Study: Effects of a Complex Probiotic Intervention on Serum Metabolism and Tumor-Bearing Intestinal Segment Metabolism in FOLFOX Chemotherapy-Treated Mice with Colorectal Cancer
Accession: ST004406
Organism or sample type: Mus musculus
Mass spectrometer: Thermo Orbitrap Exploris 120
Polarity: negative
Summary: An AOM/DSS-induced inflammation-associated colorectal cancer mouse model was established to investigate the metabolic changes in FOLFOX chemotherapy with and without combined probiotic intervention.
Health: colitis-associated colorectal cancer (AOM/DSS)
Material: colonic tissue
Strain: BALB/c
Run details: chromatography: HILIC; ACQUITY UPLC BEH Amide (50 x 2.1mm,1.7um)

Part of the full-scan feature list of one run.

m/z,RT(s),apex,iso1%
323.028,249,5.2e5,12
311.014,249,4.9e5,-
236.987,249,4.3e5,-
211.001,249,2.9e5,-
312.058,249,2.6e5,-
313.990,249,2.5e5,-
329.029,249,1.9e5,-
246.061,250,5.3e5,-
284.017,250,5.1e5,-
285.996,250,4.0e5,-
228.051,250,2.8e5,-
236.023,250,2.7e5,-
547.119,250,2.7e5,-
309.039,250,2.5e5,-
311.049,250,2.4e5,-
313.043,250,1.7e5,-
362.049,250,1.7e5,-
359.063,250,1.2e6,10
435.048,250,5.8e5,-
218.030,250,4.1e5,-
375.037,250,4.0e5,-
567.100,250,3.0e5,-
272.088,250,2.5e5,-
441.067,250,2.1e5,-
259.140,250,1.8e5,-
445.052,251,5.6e5,-
113.024,251,2.6e5,-
301.162,251,2.3e5,-
226.012,251,1.5e5,-
652.079,252,5.1e5,-
244.022,252,3.2e5,-
325.536,252,2.2e5,-
382.051,252,2.2e5,-
674.061,252,1.7e5,-
347.039,252,1.4e6,10
376.042,252,4.8e5,-
396.053,252,1.9e5,-
392.016,252,1.5e5,-
281.014,253,5.0e5,10
243.027,253,4.2e5,-
146.045,253,4.0e5,-
199.001,253,2.8e5,-
369.020,253,2.5e5,-
190.035,253,2.4e5,-
162.030,253,1.9e5,-
274.032,253,1.6e5,-
201.025,254,9.9e5,-
330.996,254,5.2e5,-
204.014,254,4.9e5,-
209.975,254,4.0e5,-
132.995,254,3.9e5,-
99.006,254,3.7e5,-
154.062,254,2.7e5,-
143.991,254,2.2e5,-
210.972,255,1.6e6,-
194.905,255,9.9e5,-
254.015,255,8.5e5,7
146.965,255,5.2e5,-
384.032,255,3.2e5,-
145.014,255,2.2e5,-
101.980,255,2.1e5,-
243.061,255,1.7e5,-
195.905,255,1.6e5,-
261.072,255,1.5e6,10
235.953,255,3.8e5,-
302.146,255,2.6e5,-
283.027,255,1.6e5,-
275.088,256,2.1e6,11
117.019,256,6.9e5,-
651.095,256,5.2e5,-
289.948,256,3.4e5,-
147.029,256,2.8e5,-
482.101,256,2.6e5,-
161.009,256,2.3e5,-
297.069,256,2.3e5,-
272.882,256,2.1e5,-
629.052,256,1.5e5,-
154.974,257,8.8e5,-
247.056,257,5.0e5,-
262.953,257,4.0e5,-
205.035,257,3.4e5,-
229.046,257,2.8e5,-
200.965,257,2.5e5,-
281.978,257,1.7e5,-
198.954,257,1.5e5,-
426.021,257,2.1e6,12
338.065,257,6.6e5,-
196.975,257,5.4e5,-
166.975,257,3.9e5,-
448.003,257,3.5e5,-
269.942,257,2.1e5,-
270.938,258,8.6e5,-
287.952,258,7.3e5,-
274.140,258,3.6e5,-
235.008,258,2.1e5,-
348.915,258,2.0e5,20
290.945,258,1.9e5,-
312.985,258,1.7e5,-
324.972,258,1.6e5,-
232.952,259,1.6e6,-
310.956,259,1.2e6,-
244.970,259,1.1e6,-
317.027,259,1.1e6,-
581.085,259,7.9e5,-
322.044,259,7.8e5,9
310.929,259,7.7e5,-
254.900,259,7.2e5,-
214.941,259,6.5e5,-
282.974,259,6.3e5,-
366.926,259,3.5e5,19
581.131,259,2.7e5,-
176.956,259,2.6e5,-
252.942,259,2.0e5,-
258.959,259,2.0e5,-
274.933,259,1.9e5,-
384.993,259,1.9e5,-
628.068,260,2.2e5,-
289.032,260,1.5e6,8
217.002,261,7.6e5,8
341.024,261,3.6e5,-
362.050,262,8.9e5,11
289.114,262,8.2e5,-
189.003,262,3.5e5,-
172.957,262,2.0e5,-
311.096,262,1.8e5,-
343.999,262,1.5e5,-
610.111,262,9.8e5,27
173.965,262,3.5e5,-
304.552,262,2.2e5,-
294.992,263,1.5e6,8
372.969,263,4.9e5,16
293.996,263,3.8e5,-
166.983,263,1.6e5,-
111.008,264,1.2e6,-
447.061,264,3.5e5,-
258.038,264,3.3e5,24
298.931,264,2.1e5,-
378.980,265,7.5e5,-
292.946,265,5.3e5,-
349.017,265,4.4e5,-
394.954,265,2.9e5,-
181.947,265,1.9e5,-
498.939,265,1.7e5,-
314.975,266,2.0e6,-
415.003,266,1.3e6,9
519.050,266,1.0e6,13
310.956,266,1.0e6,-
476.957,266,8.4e5,-
347.001,266,6.5e5,-
523.056,266,4.6e5,20
445.014,266,3.7e5,12
492.931,266,3.0e5,-
87.008,266,2.6e5,-
416.965,266,2.4e5,-
312.918,266,2.2e5,-
596.916,266,2.1e5,-
177.003,266,1.9e5,-
451.048,266,1.9e5,-
324.972,266,1.6e5,-
377.011,266,1.6e5,-
358.947,266,1.6e5,-
612.889,266,1.5e5,-
252.942,267,2.1e6,-
184.985,267,1.5e6,4
254.899,267,8.6e5,-
454.975,267,8.1e5,8
574.934,267,6.5e5,-
340.967,267,4.7e5,-
232.902,267,4.5e5,-
662.155,267,4.1e5,26
434.864,267,3.7e5,-
336.886,267,3.6e5,-
450.838,267,2.7e5,-
590.907,267,2.6e5,-
352.860,267,2.6e5,-
330.574,267,2.5e5,-
672.908,267,2.5e5,-
454.837,267,1.5e5,-
314.904,267,1.8e6,-
412.881,267,1.6e6,-
364.967,267,1.5e6,9
216.928,267,1.3e6,-
273.001,267,1.2e6,-
252.951,267,1.0e6,-
330.878,267,6.3e5,-
428.855,267,6.1e5,-
512.821,267,6.1e5,-
198.917,267,6.1e5,-
282.952,267,4.6e5,-
370.978,267,4.4e5,-
510.859,267,3.9e5,-
532.841,267,3.7e5,-
194.928,267,3.4e5,-
548.814,267,3.2e5,-
197.894,267,3.0e5,-
414.845,267,3.0e5,-
526.832,267,2.6e5,-
630.816,267,2.3e5,-
428.982,267,2.1e5,-
388.064,267,2.1e5,-
646.790,267,2.0e5,-
610.798,267,1.9e5,-
350.928,267,1.9e5,-
288.986,267,1.7e5,-
534.803,267,1.7e5,-
608.835,267,1.6e5,-
533.030,267,1.5e5,-
314.027,267,1.5e5,-
194.937,268,1.6e6,-
582.116,268,1.6e6,23
290.554,268,4.3e5,-
282.962,268,3.2e5,-
98.956,268,2.5e5,-
178.884,268,2.5e5,-
326.988,268,1.9e5,-
390.899,269,6.0e5,-
667.849,269,2.3e5,-
673.859,269,2.2e5,-
575.883,269,1.9e5,-
651.876,269,4.5e5,-
749.853,269,2.9e5,-
689.832,269,1.6e5,-
256.969,270,1.5e6,-
212.980,270,1.1e6,-
531.918,270,8.2e5,-
694.919,270,5.8e5,-
770.913,270,5.7e5,-
553.901,270,3.6e5,-
792.895,270,3.6e5,-
387.116,270,3.5e5,-
813.957,270,3.4e5,-
281.030,270,3.1e5,-
596.942,270,2.9e5,-
471.897,270,2.8e5,-
136.964,270,2.8e5,-
373.921,270,2.8e5,-
569.873,270,2.3e5,-
498.966,270,2.0e5,-
400.988,270,1.9e5,-
196.950,270,1.9e5,-
737.961,270,1.6e5,-
308.977,271,1.4e6,-
672.937,271,9.4e5,7
357.946,271,7.7e5,-
433.941,271,7.6e5,-
259.970,271,7.2e5,-
335.964,271,6.6e5,-
574.959,271,6.3e5,-
455.924,271,5.3e5,-
209.029,271,4.5e5,-
715.980,271,4.1e5,-
258.985,271,3.9e5,-
629.894,271,3.8e5,-
505.986,271,3.0e5,-
219.977,271,2.7e5,-
618.002,271,2.1e5,-
890.870,271,2.0e5,-
476.983,271,1.9e5,-
222.014,271,1.9e5,-
911.934,271,1.8e5,-
835.939,271,1.8e5,-
234.940,271,1.7e5,-
306.961,271,6.9e5,-
296.981,271,3.9e5,-
165.040,271,3.0e5,-
275.943,271,2.2e5,-
710.892,271,2.0e5,-
555.863,271,1.9e5,-
158.925,272,6.9e5,-
314.992,272,1.9e5,-
330.095,273,2.8e5,-
368.050,273,2.7e5,-
564.004,273,2.2e5,-
400.027,273,1.3e6,-
462.065,273,5.6e5,-
667.062,273,3.9e5,28
230.529,273,2.8e5,-
560.042,273,2.0e5,-
333.027,273,1.8e5,-
466.027,273,1.6e5,-
807.096,274,4.7e5,27
633.124,274,3.5e5,-
731.101,274,3.2e5,-
191.030,274,2.6e5,-
306.066,274,2.5e5,-
905.072,274,2.4e5,-
829.077,274,2.2e5,-
752.161,274,1.7e5,-
850.137,274,1.5e5,-
747.074,274,1.5e5,-
714.983,275,2.8e5,-
519.030,276,5.5e5,10
421.053,276,3.4e5,-
617.006,276,3.3e5,-
323.077,276,3.0e5,-
812.960,276,2.6e5,-
736.965,276,1.6e5,-
604.119,277,1.5e5,-
392.071,277,1.5e5,-
475.988,278,2.2e6,-
378.011,278,1.3e6,7
561.077,278,8.9e5,13
659.053,278,6.7e5,19
463.100,278,6.0e5,12
425.144,278,3.5e5,-
583.059,278,2.6e5,-
362.037,278,2.1e5,-
744.142,278,1.8e5,29
545.103,278,1.8e5,-
842.118,278,1.7e5,-
876.988,278,1.7e5,-
646.165,278,1.6e5,-
573.964,279,9.9e5,-
757.030,279,5.3e5,19
855.006,279,4.3e5,-
671.941,279,3.5e5,-
681.035,279,2.6e5,18
415.967,279,2.0e5,-
399.993,279,5.0e5,-
513.944,279,2.4e5,-
779.012,279,2.0e5,-
595.947,280,5.6e5,-
693.923,280,3.4e5,-
338.987,281,1.7e6,6
497.971,281,6.4e5,8
791.899,281,2.1e5,-
709.896,281,1.6e5,-
194.928,281,2.3e5,-
368.998,281,1.6e5,-
611.920,282,2.1e5,-
334.878,284,8.0e5,5
532.842,284,2.8e5,-
186.964,285,1.2e6,-
236.902,285,1.1e6,-
450.838,285,2.7e5,-
548.815,285,2.3e5,-
534.803,285,1.8e5,-
254.912,285,1.7e6,-
434.865,285,3.3e5,-
174.937,285,2.1e5,-
171.910,285,1.6e5,-
291.082,286,2.9e5,-
467.034,287,5.4e5,7
391.039,287,2.9e5,-
565.010,287,2.3e5,-
369.058,287,1.9e5,-
173.104,288,1.7e6,6
228.920,288,1.2e6,-
271.080,288,3.3e5,-
489.017,288,2.8e5,-
586.993,288,2.1e5,-
270.938,289,1.1e6,-
343.994,289,9.5e5,13
293.062,289,3.4e5,-
156.936,289,2.4e5,-
255.107,289,2.2e5,-
159.965,291,4.1e5,-
191.010,291,2.8e5,-
145.098,292,5.6e5,-
282.974,292,5.5e5,-
269.942,292,2.7e5,-
281.014,292,2.0e5,-
265.056,292,1.6e5,-
323.145,293,2.6e5,-
191.028,293,2.6e5,-
90.027,293,1.9e5,-
421.121,293,1.6e5,-
116.982,294,2.7e5,-
454.837,294,1.7e5,-
210.972,295,9.5e5,-
118.998,295,4.5e5,-
472.820,296,1.5e5,-
356.860,296,2.3e5,-
336.886,298,4.6e5,-
314.879,299,4.5e5,-
330.995,301,2.7e5,-
385.005,302,2.1e5,-
274.989,302,1.8e5,-
293.996,305,3.4e5,-
209.975,305,2.5e5,-
274.871,306,5.0e5,-
352.860,306,3.4e5,-
352.848,307,2.1e5,-
456.846,307,1.6e5,-
194.901,307,1.6e5,-
306.856,308,2.9e5,-
246.949,309,3.9e5,-
450.947,309,3.7e5,27
372.969,309,2.0e6,17
234.913,309,1.6e6,-
294.992,309,1.4e6,-
195.905,309,1.1e6,8
312.890,309,7.3e5,14
371.973,309,5.4e5,-
330.901,309,4.2e5,17
348.915,309,3.9e5,17
314.858,309,2.0e5,-
308.854,309,2.0e5,-
348.900,309,1.7e5,-
390.867,309,1.7e5,-
